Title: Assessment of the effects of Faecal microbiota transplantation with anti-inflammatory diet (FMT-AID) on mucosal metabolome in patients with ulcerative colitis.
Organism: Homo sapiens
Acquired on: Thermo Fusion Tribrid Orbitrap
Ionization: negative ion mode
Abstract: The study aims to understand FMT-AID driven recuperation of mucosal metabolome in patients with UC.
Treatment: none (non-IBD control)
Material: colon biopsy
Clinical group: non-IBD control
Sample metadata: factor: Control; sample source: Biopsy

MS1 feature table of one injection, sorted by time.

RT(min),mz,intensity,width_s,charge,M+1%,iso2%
2.85,89.034,2.0e4,18,-,-,-
2.85,263.071,1.4e4,16,-,-,-
2.85,320.092,1.4e4,18,-,-,-
2.85,242.011,9.0e3,16,-,-,-
2.85,246.110,8.8e3,18,-,-,-
2.88,347.110,3.2e4,9,-,-,-
2.88,104.021,1.6e4,73,-,-,-
2.88,374.168,1.1e4,11,-,-,-
2.88,281.950,1.0e4,18,-,-,-
2.91,190.928,6.2e4,78,-,-,-
2.91,303.084,3.3e4,27,-,-,-
2.91,146.938,3.0e4,76,-,-,-
2.91,173.007,2.2e4,87,-,-,-
2.91,345.215,1.5e4,18,-,-,-
2.91,189.932,1.3e4,117,-,-,-
2.91,229.083,1.2e4,16,-,-,-
2.91,300.986,1.2e4,12,-,-,-
2.91,143.933,1.0e4,46,-,-,-
2.94,146.966,1.1e5,50,-,-,-
2.94,171.027,9.6e4,12,-,-,-
2.94,232.998,3.5e4,14,-,-,-
2.94,247.963,3.0e4,11,-,-,-
2.94,241.883,2.8e4,69,-,-,-
2.94,316.948,1.8e4,53,-,-,-
2.94,370.137,1.4e4,9,-,-,-
2.94,228.997,1.4e4,105,-,-,-
2.94,232.945,1.3e4,62,-,-,-
2.94,163.941,1.3e4,96,-,-,-
2.94,185.963,1.3e4,11,-,-,-
2.94,73.970,1.2e4,183,-,-,-
2.94,239.015,1.1e4,9,-,-,-
2.94,260.125,9.8e3,34,-,-,-
2.97,142.996,2.7e4,106,-,-,-
2.97,188.018,1.5e4,9,-,-,-
2.97,209.927,1.4e4,96,-,-,-
2.97,375.878,1.2e4,64,-,-,-
2.97,309.880,9.4e3,43,-,-,-
3.00,90.995,2.2e4,9,-,-,-
3.00,307.891,2.1e4,69,-,-,-
3.00,162.893,1.9e4,119,-,-,-
3.00,260.916,1.6e4,92,-,-,-
3.00,258.916,1.5e4,50,-,-,-
3.00,219.931,9.8e3,66,-,-,-
3.00,244.130,9.2e3,46,-,-,-
3.00,309.870,9.0e3,59,-,-,-
3.03,285.909,1.0e5,75,-,-,-
3.03,302.066,8.5e4,16,1,13,29
3.03,329.085,6.6e4,18,1,12,-
3.03,164.947,5.9e4,101,-,-,-
3.03,198.936,5.6e4,76,-,-,-
3.03,192.929,4.6e4,98,-,-,-
3.03,237.088,4.4e4,14,-,-,-
3.03,226.918,3.2e4,106,-,-,-
3.03,353.896,2.4e4,69,-,-,-
3.03,186.929,2.3e4,82,-,-,-
3.03,246.887,2.0e4,98,-,-,-
3.03,266.090,1.5e4,21,-,-,-
3.03,291.865,1.4e4,48,-,-,-
3.03,282.036,1.2e4,80,-,-,-
3.03,411.012,1.2e4,16,-,-,-
3.03,356.121,1.0e4,20,-,-,-
3.03,322.887,9.6e3,60,-,-,-
3.06,378.919,2.2e4,48,-,-,-
3.06,248.900,1.6e4,78,-,-,-
3.06,232.915,1.0e4,71,-,-,-
3.09,239.903,9.8e4,96,-,-,-
3.09,114.934,6.2e4,455,-,-,-
3.09,304.914,2.9e4,80,-,-,-
3.09,225.897,2.8e4,94,-,-,-
3.09,376.086,1.1e4,90,-,-,-
3.09,254.917,1.1e4,48,-,-,-
3.09,286.025,1.0e4,14,-,-,-
3.12,257.078,4.3e4,20,-,-,-
3.12,91.002,3.7e4,18,-,-,-
3.12,204.942,3.1e4,73,-,-,-
3.12,309.109,3.1e4,37,-,-,-
3.12,205.072,2.1e4,350,-,-,-
3.12,194.924,2.0e4,98,-,-,-
3.12,197.902,1.3e4,73,-,-,-
3.12,159.894,1.3e4,174,-,-,-
3.12,112.051,8.9e3,103,-,-,-
3.15,161.045,6.7e4,233,-,-,-
3.15,91.013,3.1e4,23,-,-,-
3.15,361.091,2.7e4,14,-,-,-
3.15,360.971,2.2e4,114,-,-,-
3.15,98.025,1.6e4,398,-,-,-
3.15,190.072,1.6e4,16,-,-,-
3.15,291.884,1.2e4,67,-,-,-
3.15,306.077,1.2e4,20,-,-,-
3.15,288.120,1.1e4,30,-,-,-
3.15,305.932,9.7e3,39,-,-,-
3.18,304.068,2.5e4,21,-,-,-
3.18,371.901,2.1e4,67,-,-,-
3.18,158.941,1.9e4,108,-,-,-
3.18,233.947,1.9e4,71,-,-,-
3.18,671.074,1.3e4,12,-,-,-
3.18,236.927,1.3e4,100,-,-,-
3.18,148.919,1.1e4,69,-,-,-
3.18,88.012,1.1e4,201,-,-,-
3.18,677.091,9.5e3,12,-,-,-
